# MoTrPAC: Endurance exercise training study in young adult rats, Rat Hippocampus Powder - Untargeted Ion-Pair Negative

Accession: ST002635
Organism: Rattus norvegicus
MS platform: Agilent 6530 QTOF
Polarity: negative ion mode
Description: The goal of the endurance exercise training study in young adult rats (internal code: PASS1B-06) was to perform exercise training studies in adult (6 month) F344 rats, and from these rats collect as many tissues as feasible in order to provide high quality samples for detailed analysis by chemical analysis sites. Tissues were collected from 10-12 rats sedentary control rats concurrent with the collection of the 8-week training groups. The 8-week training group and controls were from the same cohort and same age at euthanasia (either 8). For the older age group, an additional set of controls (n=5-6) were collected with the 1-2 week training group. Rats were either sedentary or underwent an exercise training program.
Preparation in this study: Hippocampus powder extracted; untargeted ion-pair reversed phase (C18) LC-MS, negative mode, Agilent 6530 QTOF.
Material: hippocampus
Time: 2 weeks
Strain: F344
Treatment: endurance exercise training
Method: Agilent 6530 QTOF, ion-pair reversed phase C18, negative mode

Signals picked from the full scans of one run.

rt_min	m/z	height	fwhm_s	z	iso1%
16.16	609.486	1.4e3	4	-	-
16.16	672.333	9.8e2	5	-	-
16.16	641.474	9.4e2	5	-	-
16.18	635.502	3.9e3	6	1	54
16.18	416.242	2.2e3	7	-	-
16.18	717.505	1.1e3	4	-	-
16.19	667.490	3.4e3	6	1	35
16.19	670.463	2.1e3	7	1	52
16.19	530.233	2.0e3	7	1	37
16.19	527.258	1.8e3	6	1	34
16.19	533.208	1.6e3	10	-	-
16.19	463.159	1.4e3	5	-	-
16.19	611.543	1.4e3	9	-	-
16.19	612.235	1.0e3	8	-	-
16.19	886.604	9.5e2	7	-	-
16.19	720.477	9.5e2	6	-	-
16.21	451.205	2.6e3	7	1	20
16.21	413.268	2.4e3	6	1	35
16.21	949.881	1.3e3	11	1	60
16.21	669.458	1.1e3	9	-	-
16.21	949.529	1.1e3	6	1	68
16.21	889.574	1.1e3	13	-	-
16.21	732.452	9.0e2	17	-	-
16.21	709.404	8.5e2	14	-	-
16.23	907.532	1.8e3	27	-	-
16.24	589.391	9.9e2	34	1	54
16.26	402.298	8.7e2	21	-	-
16.28	634.270	3.4e3	8	1	37
16.28	889.203	2.2e3	7	1	36
16.28	1059.158	1.9e3	7	-	-
16.28	929.521	9.3e2	8	-	-
16.28	923.553	9.2e2	20	-	-
16.28	735.418	9.1e2	7	-	-
16.29	804.224	2.7e3	9	1	29
16.29	719.248	2.5e3	10	1	35
16.29	546.316	1.8e3	8	1	45
16.29	974.181	1.6e3	8	1	45
16.29	1144.136	1.4e3	9	1	66
16.29	933.541	1.3e3	39	-	-
16.29	810.493	1.2e3	16	-	-
16.31	931.528	1.4e3	75	-	-
16.31	435.290	1.3e3	5	-	-
16.31	882.516	9.5e2	31	-	-
16.33	826.493	1.0e3	5	-	-
16.34	569.360	1.5e3	11	-	-
16.34	732.616	1.5e3	10	-	-
16.36	444.316	1.6e3	7	-	-
16.36	934.541	1.3e3	11	-	-
16.36	390.312	1.2e3	14	-	-
16.36	396.146	1.1e3	9	-	-
16.38	887.567	8.7e2	20	-	-
16.39	490.331	1.3e3	7	-	-
16.41	130.944	9.9e2	35	-	-
16.41	1049.014	9.7e2	4	2	143
16.43	856.524	8.9e2	21	-	-
16.44	443.248	1.0e3	7	-	-
16.46	486.876	2.2e3	33	-	-
16.46	467.287	1.4e3	8	-	-
16.46	307.265	1.1e3	7	-	-
16.46	651.078	9.5e2	37	-	-
16.46	1083.722	8.6e2	25	-	-
16.48	889.521	1.5e3	23	1	68
16.48	913.583	1.4e3	7	1	61
16.48	825.603	1.1e3	13	-	-
16.49	811.493	1.0e3	22	-	-
16.51	1083.025	3.1e3	9	2	112
16.51	861.503	2.8e3	5	1	45
16.53	1115.502	2.4e3	10	2	123
16.53	882.514	9.0e2	10	-	-
16.53	417.321	8.8e2	4	-	-
16.54	1094.018	1.9e3	6	2	102
16.54	1157.987	1.4e3	6	1	84
16.54	748.485	1.3e3	15	-	-
16.54	1136.497	1.0e3	10	2	125
16.56	806.618	1.8e3	26	1	78
16.56	1084.528	1.3e3	7	-	-
16.56	494.329	1.1e3	13	-	-
16.56	719.246	9.7e2	10	-	-
16.58	822.569	3.1e3	6	-	-
16.58	1084.026	2.0e3	12	-	-
16.58	880.513	1.4e3	8	1	63
16.58	913.513	9.6e2	23	-	-
16.59	795.553	3.5e3	11	-	-
16.59	1158.486	1.6e3	10	2	73
16.59	459.329	1.1e3	10	-	-
16.59	937.578	8.9e2	7	-	-
16.59	929.113	8.6e2	65	-	-
16.61	886.564	1.3e3	14	-	-
16.61	847.580	9.7e2	8	-	-
16.61	572.312	8.7e2	16	-	-
16.64	820.599	1.1e3	17	-	-
16.64	854.516	1.0e3	43	-	-
16.64	835.508	9.3e2	26	-	-
16.66	935.555	1.1e3	21	-	-
16.66	873.574	1.0e3	16	-	-
16.66	889.561	9.6e2	17	-	-
16.66	963.540	9.4e2	22	-	-
16.66	566.101	9.3e2	16	-	-
16.68	826.489	1.2e3	25	1	33
16.68	545.282	1.1e3	39	-	-
